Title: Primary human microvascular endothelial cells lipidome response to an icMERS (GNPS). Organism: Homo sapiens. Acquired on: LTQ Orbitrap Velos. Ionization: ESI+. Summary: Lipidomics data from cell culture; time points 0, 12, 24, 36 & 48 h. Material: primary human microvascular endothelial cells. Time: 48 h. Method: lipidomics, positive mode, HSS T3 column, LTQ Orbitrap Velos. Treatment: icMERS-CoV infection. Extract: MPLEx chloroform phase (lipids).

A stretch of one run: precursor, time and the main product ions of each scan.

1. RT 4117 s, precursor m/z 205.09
92.8936 52%
97.9005 52%
110.1375 58%
121.1004 68%
135.0802 79%
135.1163 97%
137.0849 59%
148.1025 58%
149.1324 100%

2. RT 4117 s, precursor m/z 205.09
121.1424 6%
135.1714 11%
149.0670 100%
161.0521 3%
164.0647 16%
176.9823 3%
187.1515 6%

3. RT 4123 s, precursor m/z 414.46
356.5438 14%
357.5122 100%
358.4211 96%

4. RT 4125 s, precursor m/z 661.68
149.1210 2%
191.1340 2%
479.4825 2%
521.3121 2%
549.5840 2%
563.5978 2%
585.7058 3%
587.6496 2%
591.7297 2%
601.6374 2%
603.7294 4%
605.6400 5%
615.7574 2%
619.7127 4%
625.6839 20%
629.7321 2%
643.6675 100%
644.6863 3%

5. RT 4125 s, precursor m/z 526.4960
268.2992 1%
269.3028 1%
297.3340 1%
507.5688 1%
526.4969 100%

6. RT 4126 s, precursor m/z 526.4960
507.6181 100%

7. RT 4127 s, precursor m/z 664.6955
167.1769 3%
324.3907 2%
325.3395 1%
340.3640 2%
551.4936 2%
552.3849 8%
571.7283 2%
590.7429 5%
604.7032 2%
607.5347 6%
608.4641 60%
611.8060 11%
618.7995 2%
628.9308 6%
629.7593 100%
630.7873 1%
646.7480 34%
647.7328 34%

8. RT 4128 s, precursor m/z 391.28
71.0735 14%
109.1395 1%
113.0978 30%
149.0273 100%
167.0059 23%
261.1141 11%
279.1160 86%
373.3723 5%
374.4180 2%

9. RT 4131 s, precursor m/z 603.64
151.1466 5%
165.1650 6%
193.2032 5%
207.1057 4%
265.2412 17%
267.3025 4%
309.2536 6%
321.2963 6%
435.4161 7%
477.4817 7%
519.6525 8%
529.5677 6%
545.5933 58%
547.5573 8%
561.6153 19%
567.6099 7%
585.6573 100%
586.6365 14%

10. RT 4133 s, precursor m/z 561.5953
123.0983 12%
165.1734 14%
295.2931 11%
309.3328 11%
323.3928 11%
339.3846 14%
351.3928 13%
365.4016 14%
393.3971 17%
407.4390 13%
421.4828 17%
435.4848 15%
449.4985 13%
463.4900 16%
477.5713 15%
491.5410 11%
505.4968 16%
543.5809 100%

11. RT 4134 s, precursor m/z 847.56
183.9658 3%
321.9170 16%
333.3908 2%
361.3615 2%
377.3866 2%
473.4608 71%
491.4423 100%
492.2236 3%
591.5608 3%
661.7131 2%
662.6730 8%
786.8206 5%
787.8280 3%
791.8088 2%
812.8387 3%
828.8383 10%
829.7974 16%
830.6540 17%

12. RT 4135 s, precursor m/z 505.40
123.1211 6%
137.1174 9%
167.2110 3%
179.1781 4%
253.2516 5%
267.3330 3%
337.3388 3%
365.3211 5%
377.4525 3%
379.4208 5%
389.4591 3%
393.4012 5%
395.2045 3%
417.4330 4%
431.5190 4%
447.4920 5%
487.5000 100%
488.5316 19%

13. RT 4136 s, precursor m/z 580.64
282.3311 10%
296.3454 23%
300.3213 100%
301.3774 7%
324.3593 9%
328.4070 8%
342.3866 23%
356.4324 5%
370.4340 7%
561.8107 13%
562.7250 74%
563.6517 92%

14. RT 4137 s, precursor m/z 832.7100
184.0582 100%
185.0781 1%
594.5104 2%
647.6592 1%
772.8252 2%
774.8079 1%
796.6565 2%
797.7620 3%
813.9484 2%
814.8290 10%
815.8532 6%

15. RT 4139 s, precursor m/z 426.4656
100.1117 2%
114.1275 1%
142.1590 1%
226.2529 1%
240.2676 1%
254.2834 1%
268.3000 1%
282.3150 1%
296.3312 1%
310.3470 1%
324.3619 2%
338.3775 89%
339.3848 7%
340.3931 8%
356.3882 67%
382.4401 3%
426.4659 100%

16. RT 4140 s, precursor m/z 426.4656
254.3211 2%
296.3340 2%
301.3642 1%
310.3802 1%
340.4179 9%
356.4328 100%
357.0904 2%

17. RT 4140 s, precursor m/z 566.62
267.2676 1%
282.3152 3%
296.3313 1%
298.3098 3%
300.3257 11%
310.3467 1%
323.3303 1%
338.3776 1%
370.3673 4%
536.5748 1%
548.6169 1%
566.6230 100%

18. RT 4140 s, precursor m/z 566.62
267.2453 7%
282.3017 25%
296.3532 14%
298.3259 28%
299.3675 8%
300.3340 88%
310.3617 17%
338.4128 5%
356.4414 5%
370.3984 51%
536.5876 12%
547.7242 4%
548.6959 75%
549.5861 100%

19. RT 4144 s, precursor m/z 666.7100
311.3644 3%
313.2347 10%
314.3495 8%
352.4019 2%
592.7355 4%
595.7838 3%
603.8503 3%
605.8049 6%
606.7179 2%
608.6752 2%
610.4660 6%
613.6368 14%
619.8206 3%
630.8213 7%
631.7226 100%
647.7798 3%
648.7182 72%
649.7070 80%

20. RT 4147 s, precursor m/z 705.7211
184.1631 3%
398.4610 2%
547.5933 1%
629.8498 2%
644.7388 1%
645.6830 6%
647.8519 3%
659.7558 2%
660.8149 2%
663.6523 2%
669.6939 9%
670.7822 5%
671.8743 1%
673.7042 4%
677.7292 2%
686.9285 6%
687.7745 100%
688.7054 21%

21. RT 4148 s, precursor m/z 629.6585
137.1804 3%
149.1799 4%
151.1619 3%
167.1118 8%
191.1774 10%
193.1552 2%
205.2049 2%
233.2451 5%
377.4311 4%
503.6057 3%
517.4074 4%
545.7107 4%
571.8141 9%
573.6651 3%
585.7043 3%
611.1229 9%
611.7575 100%
612.7611 8%

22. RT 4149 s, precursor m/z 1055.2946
147.0652 22%
149.0445 97%
221.0838 96%
225.0423 56%
239.0942 41%
281.0505 91%
282.0504 21%
283.0483 22%
285.0085 34%
299.0610 65%
300.0626 20%
341.0169 54%
342.0172 24%
355.0694 100%
356.0702 41%
357.0674 34%
359.0277 48%
415.0359 31%

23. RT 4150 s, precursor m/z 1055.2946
147.0658 18%
149.0444 76%
221.0838 86%
222.0846 24%
225.0424 46%
239.0942 28%
266.9977 18%
281.0504 86%
282.0509 25%
285.0084 37%
299.0613 56%
300.0617 24%
341.0168 55%
342.0168 19%
355.0689 100%
356.0700 48%
359.0279 46%
415.0352 28%

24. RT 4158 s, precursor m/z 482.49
352.3216 2%
394.4240 1%
426.4964 2%
451.4818 100%
452.4652 10%
463.7804 1%
464.4939 3%
465.4799 3%

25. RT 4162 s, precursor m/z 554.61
296.3309 27%
297.3342 37%
298.3375 5%
300.3256 3%
301.3289 4%
535.6002 21%
536.6036 6%
554.6134 100%

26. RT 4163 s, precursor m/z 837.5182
277.3425 1%
339.9869 15%
349.3230 1%
375.3794 1%
445.5138 55%
463.4778 100%
780.7780 7%
781.7516 6%
819.0369 3%
820.0424 9%
820.7546 9%

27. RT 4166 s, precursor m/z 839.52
339.9330 18%
340.9811 7%
342.0073 13%
445.4872 54%
446.5319 38%
447.4670 60%
463.5157 93%
464.5377 59%
465.4966 100%
629.6114 11%
654.6993 6%
762.5878 21%
782.7946 8%
791.6966 7%
792.6263 41%
821.0008 15%
821.9026 50%
822.5807 32%

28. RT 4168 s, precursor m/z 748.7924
184.0170 10%
364.3649 3%
492.5332 2%
607.8151 2%
618.7908 3%
685.7336 3%
688.8796 7%
690.8353 4%
692.7625 4%
693.7421 11%
695.6668 2%
703.8844 2%
712.8886 11%
713.9020 6%
714.8994 2%
729.6870 2%
730.8503 100%
731.7963 54%

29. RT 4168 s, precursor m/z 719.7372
184.0582 5%
575.7198 3%
645.8031 3%
659.7985 9%
661.8483 4%
662.7870 3%
663.7366 16%
666.7867 3%
673.9955 4%
674.9500 3%
683.8608 16%
684.8162 14%
685.8483 5%
687.8303 4%
691.9214 3%
700.9595 9%
701.8194 100%
702.8063 40%

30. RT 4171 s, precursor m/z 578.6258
200.2010 18%
266.2841 15%
294.3151 82%
296.3306 19%
322.3468 23%
324.3622 77%
325.3669 14%
328.3566 14%
560.6124 100%
561.6172 37%

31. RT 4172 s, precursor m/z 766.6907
467.4650 46%
481.4834 2%
493.4994 24%
495.5171 75%
496.1805 2%
507.5092 4%
509.5237 7%
521.5197 100%
522.3625 1%
523.5315 14%
535.5862 3%
549.5571 29%
551.4857 1%
577.5801 13%
708.8228 1%
749.0620 3%
749.8026 13%

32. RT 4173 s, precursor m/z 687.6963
407.3880 7%
421.3943 9%
435.4351 8%
449.4492 8%
463.4338 8%
477.5042 9%
491.4795 8%
505.5258 10%
519.5013 10%
533.5742 8%
547.5335 9%
561.5971 10%
575.5671 7%
589.6317 7%
603.6060 10%
629.7197 6%
651.7136 11%
669.7234 100%

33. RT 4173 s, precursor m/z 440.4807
240.2682 2%
244.2627 6%
254.2838 5%
282.3148 1%
296.3296 2%
310.3463 71%
311.3542 7%
312.3618 32%
328.3566 100%
366.4079 1%
384.4193 8%
396.4556 4%
440.4815 80%

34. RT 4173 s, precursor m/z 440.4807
244.2903 10%
254.2942 2%
282.3436 2%
311.3781 42%
328.3819 100%
329.1910 1%
384.4350 13%
423.4895 1%

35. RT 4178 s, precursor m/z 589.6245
151.1306 14%
165.1566 7%
179.1561 8%
193.1814 8%
348.3345 7%
351.3271 8%
365.3177 9%
379.3974 7%
393.3755 12%
407.4681 7%
421.4171 10%
449.4547 11%
477.4856 10%
491.4932 7%
505.5604 10%
519.6042 9%
571.6038 100%
572.4838 7%

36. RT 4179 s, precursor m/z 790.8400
184.0611 2%
423.4842 2%
493.4995 2%
519.5726 3%
605.6172 100%
606.2426 2%
649.7571 2%
727.9663 4%
730.9207 2%
732.8401 2%
734.8472 2%
737.7858 2%
743.8292 2%
754.9518 3%
755.8129 9%
772.1251 3%
772.9764 30%
773.8538 69%

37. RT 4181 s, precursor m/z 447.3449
83.1190 2%
99.1037 22%
139.9797 1%
141.1266 85%
149.0717 5%
167.1635 1%
289.0921 100%
307.2239 35%
429.3458 1%
431.0517 2%

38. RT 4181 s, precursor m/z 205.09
90.8601 53%
93.0822 45%
101.8559 45%
101.8593 47%
108.1239 49%
109.0322 49%
111.0947 49%
114.0958 52%
121.1003 67%
124.8799 56%
135.1166 100%
149.1310 51%

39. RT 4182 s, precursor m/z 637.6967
259.2051 10%
282.3098 1%
300.3255 6%
301.3280 5%
324.3600 2%
325.3661 1%
352.3934 1%
353.3980 1%
356.3885 1%
357.3904 2%
366.2963 1%
525.1778 2%
567.6285 2%
581.2405 3%
591.6255 16%
619.6354 2%
619.7120 3%
637.7010 100%

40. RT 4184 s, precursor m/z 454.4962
97.1007 1%
216.2318 15%
268.2988 2%
282.3150 64%
283.3228 8%
284.3307 37%
300.3254 100%
410.4716 4%
454.4975 75%

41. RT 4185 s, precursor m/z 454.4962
283.3351 31%
300.3597 100%
399.2749 3%

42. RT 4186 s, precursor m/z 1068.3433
147.0654 13%
149.0446 50%
167.0553 7%
184.0727 1%
207.0321 23%
209.0114 7%
221.0840 100%
225.0426 75%
239.0945 33%
281.0505 43%
285.0084 5%
295.1022 13%
299.0612 34%
341.0164 4%
355.0693 13%
359.0280 3%
369.1217 5%
1007.9403 2%

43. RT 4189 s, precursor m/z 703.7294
184.1935 2%
191.1531 2%
364.3948 2%
590.7780 1%
628.8939 2%
630.8939 2%
644.7465 4%
646.7747 5%
648.7071 4%
658.8015 2%
662.8368 4%
668.7631 14%
669.8206 7%
672.6622 3%
674.9007 1%
676.9172 3%
686.7888 100%
687.7798 46%

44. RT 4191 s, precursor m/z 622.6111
267.3117 7%
282.3525 100%
283.3235 5%
300.3399 6%
323.3723 7%
324.3979 4%
370.3916 24%
398.4080 5%
591.7401 12%
592.7173 5%
604.7509 27%
605.7229 16%

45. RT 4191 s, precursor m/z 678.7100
95.0850 1%
97.1008 1%
123.1164 1%
155.1176 1%
323.3304 9%
336.3618 1%
340.3555 1%
350.3772 2%
352.3925 1%
354.3725 16%
356.3887 1%
366.3711 1%
368.3879 6%
565.6095 1%
660.7001 21%
678.7110 100%

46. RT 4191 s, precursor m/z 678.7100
323.3365 23%
336.3749 2%
338.3826 2%
339.2996 2%
350.3997 4%
352.4273 2%
353.3385 2%
354.3814 61%
356.3873 8%
368.3772 14%
565.7189 4%
618.5710 2%
622.5065 4%
625.8012 2%
642.7874 3%
643.6859 15%
660.7411 100%
661.6760 86%

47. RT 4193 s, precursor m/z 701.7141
309.3024 7%
323.3379 8%
351.4106 6%
365.3536 8%
379.3572 7%
393.4806 6%
407.3875 8%
421.4240 6%
449.4539 8%
477.4923 6%
491.5800 6%
533.6107 7%
575.6027 7%
631.7092 6%
643.7665 7%
645.7147 7%
665.8322 11%
683.7996 100%

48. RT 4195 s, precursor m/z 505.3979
109.1009 7%
123.1323 11%
127.0404 6%
137.1680 9%
139.0442 7%
151.1759 13%
165.1486 7%
239.2442 8%
365.4262 4%
392.4843 4%
393.3683 5%
445.4694 5%
447.5447 9%
449.4323 5%
463.1543 4%
487.4995 100%
488.4348 5%
496.9147 4%

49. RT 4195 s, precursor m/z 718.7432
577.6182 2%
658.7811 1%
662.8051 6%
665.8762 1%
672.8600 1%
682.7910 3%
683.7845 9%
686.8449 1%
700.7892 26%
701.7933 100%

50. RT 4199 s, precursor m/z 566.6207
254.2838 2%
282.3152 1%
296.3306 1%
310.3463 1%
324.3623 1%
352.3933 2%
548.6121 4%
549.6160 1%
566.6208 100%

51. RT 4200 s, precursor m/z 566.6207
548.7316 100%
549.6970 45%

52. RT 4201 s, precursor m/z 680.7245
158.0415 5%
173.0644 13%
201.1469 41%
243.1784 5%
323.3514 16%
324.3481 18%
325.3776 6%
352.4213 7%
356.4338 83%
357.4396 14%
605.5931 8%
624.8055 5%
627.8373 9%
645.7466 23%
661.8673 9%
662.8682 52%
663.7787 100%

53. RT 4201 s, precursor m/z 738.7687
439.4230 16%
521.5552 10%
589.6896 13%
607.7875 11%
631.8240 13%
650.8331 15%
655.8256 13%
667.8546 13%
673.8234 19%
674.8989 10%
675.7899 21%
682.7311 27%
685.8292 31%
702.8198 11%
703.7153 44%
720.1360 24%
720.8095 100%
721.8432 61%

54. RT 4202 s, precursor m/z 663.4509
340.3960 2%
356.4053 2%
551.3458 16%
605.8035 1%
607.4695 100%
620.7758 1%
621.8265 1%
627.7806 2%
634.7642 1%
635.7506 1%
644.7825 4%
645.7867 18%

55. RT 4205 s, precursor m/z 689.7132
95.0850 43%
97.1007 41%
107.0851 20%
109.1008 100%
111.1164 33%
121.1008 25%
123.1165 61%
125.0957 30%
125.1320 15%
135.1165 18%
137.1322 31%
149.1321 58%
151.1478 36%
163.1474 12%
165.1635 11%
191.1790 18%
633.5744 18%
671.7042 18%

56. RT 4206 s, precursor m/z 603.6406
151.1208 9%
165.1546 13%
351.4203 11%
365.4476 9%
379.4411 14%
393.4435 14%
407.4848 11%
421.4554 14%
435.4795 15%
449.5206 15%
463.5282 13%
491.5712 12%
505.6030 13%
519.6245 12%
533.6059 13%
547.6020 14%
585.7071 100%
586.6750 16%

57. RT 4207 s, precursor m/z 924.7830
439.3819 21%
467.3932 100%
491.4409 27%
493.4550 30%
509.4186 63%
537.4750 11%
575.5919 14%
577.5890 70%
593.5808 42%
605.5967 14%
653.5649 14%
737.7637 39%
747.7335 20%
748.7349 60%
765.7018 31%
766.7429 14%
782.6953 12%
890.9103 12%

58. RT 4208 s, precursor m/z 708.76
356.4389 5%
400.4104 3%
482.5721 5%
623.7738 8%
624.7765 4%
645.8318 5%
647.6307 18%
648.6836 3%
652.9440 4%
653.6071 17%
655.7731 15%
662.8970 13%
663.6786 23%
672.9602 9%
673.8289 96%
689.8848 7%
690.8395 47%
691.8043 100%

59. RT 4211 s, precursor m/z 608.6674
127.1647 1%
139.1558 3%
155.0888 2%
169.1829 1%
195.1696 1%
197.2220 1%
300.3540 11%
301.3189 2%
328.4048 5%
352.3698 4%
356.4233 7%
357.3851 2%
370.3952 29%
552.4870 2%
576.6876 4%
589.8329 7%
590.9588 38%
591.7064 100%

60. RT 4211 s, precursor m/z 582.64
296.9682 7%
298.0374 6%
324.7015 5%
325.8500 11%
352.6853 2%
353.7963 7%
564.0223 100%

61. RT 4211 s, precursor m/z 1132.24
535.1476 1%
552.7972 100%
553.5726 30%
554.5327 2%
562.7417 1%
566.7726 2%
580.8207 100%
581.5469 29%
582.5045 2%

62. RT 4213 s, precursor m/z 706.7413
167.1824 2%
191.2380 2%
549.6541 1%
613.8038 2%
622.7819 4%
632.8425 3%
653.7610 12%
660.8594 1%
671.7878 100%
688.8252 12%
689.7818 30%

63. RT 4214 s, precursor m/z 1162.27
563.7726 1%
581.1645 90%
581.8250 100%
582.5709 68%
583.5829 3%

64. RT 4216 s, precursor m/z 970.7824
91.0537 100%
93.0694 68%
95.0851 64%
105.0694 85%
107.0850 38%
109.1007 39%
117.0694 68%
119.0851 73%
121.1008 58%
129.0694 30%
131.0851 67%
133.1008 59%
135.1163 31%
145.1010 42%
159.1162 29%
171.1166 32%
203.1796 28%
339.2884 31%

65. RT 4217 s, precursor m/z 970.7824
269.1730 3%
287.2937 2%
293.2752 3%
311.2417 4%
313.3271 2%
339.2773 16%
623.5719 14%
625.5660 100%
626.2075 2%
627.6158 6%
647.6273 9%
649.5717 96%
651.5701 11%
671.5712 18%
697.6420 4%
935.8784 6%
953.1774 14%
953.8812 54%

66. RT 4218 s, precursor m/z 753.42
191.0979 6%
339.9901 26%
361.3944 41%
379.3538 93%
380.1997 4%
392.3485 6%
393.3223 4%
557.6580 5%
641.6750 6%
655.7094 4%
669.6266 6%
673.7912 5%
696.8072 9%
697.7225 96%
717.5131 5%
734.9003 34%
735.8765 100%
736.5461 34%

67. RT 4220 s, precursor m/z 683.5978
105.0003 1%
115.0209 41%
133.0316 2%
135.0803 2%
143.0159 100%
161.0264 7%
201.1271 5%
202.1303 3%
552.6071 6%

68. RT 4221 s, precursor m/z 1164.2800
564.6883 1%
580.8025 16%
581.7672 65%
582.6682 100%
583.5899 66%
584.5760 17%

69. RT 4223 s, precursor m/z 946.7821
269.2379 3%
287.2414 3%
311.2812 4%
313.3061 5%
339.3231 6%
597.5270 5%
599.5649 15%
601.5605 44%
623.5829 8%
625.5836 100%
626.3213 2%
627.5640 12%
647.5511 12%
649.5548 7%
673.5694 11%
675.5694 7%
911.8494 7%
929.8148 75%

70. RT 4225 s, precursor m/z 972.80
287.2607 3%
313.3154 4%
337.2640 2%
339.3145 6%
369.2799 2%
387.3091 2%
623.5798 11%
625.6135 35%
627.6123 9%
649.6367 8%
651.6100 95%
653.6332 10%
673.6237 15%
675.6168 6%
699.6054 7%
701.6559 6%
937.9249 7%
955.8800 100%

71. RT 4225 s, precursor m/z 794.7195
495.4487 52%
496.1833 1%
507.4866 1%
509.4758 4%
521.5289 57%
523.4602 70%
535.4822 9%
537.4904 6%
549.5072 100%
550.2329 2%
551.4821 3%
563.5174 2%
577.5168 16%
776.9081 1%
777.7542 13%

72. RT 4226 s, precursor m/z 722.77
217.2391 1%
297.2838 1%
368.3651 1%
451.4686 2%
621.7536 1%
646.5874 2%
647.7123 12%
659.7917 3%
662.8605 2%
664.7708 2%
666.7563 2%
667.6275 4%
669.7911 19%
687.7495 64%
703.7398 1%
704.8380 27%
705.7544 100%
706.4192 4%

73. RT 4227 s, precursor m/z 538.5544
240.2680 2%
254.2838 14%
268.2993 14%
282.3150 17%
296.3306 12%
492.5494 100%
520.5803 1%

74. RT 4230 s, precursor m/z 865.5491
277.2288 1%
319.3831 1%
333.4034 1%
340.0099 12%
347.4033 1%
377.4304 2%
472.9014 3%
473.5311 55%
489.8786 2%
491.4896 100%
846.7205 3%
847.9218 9%
848.5563 8%
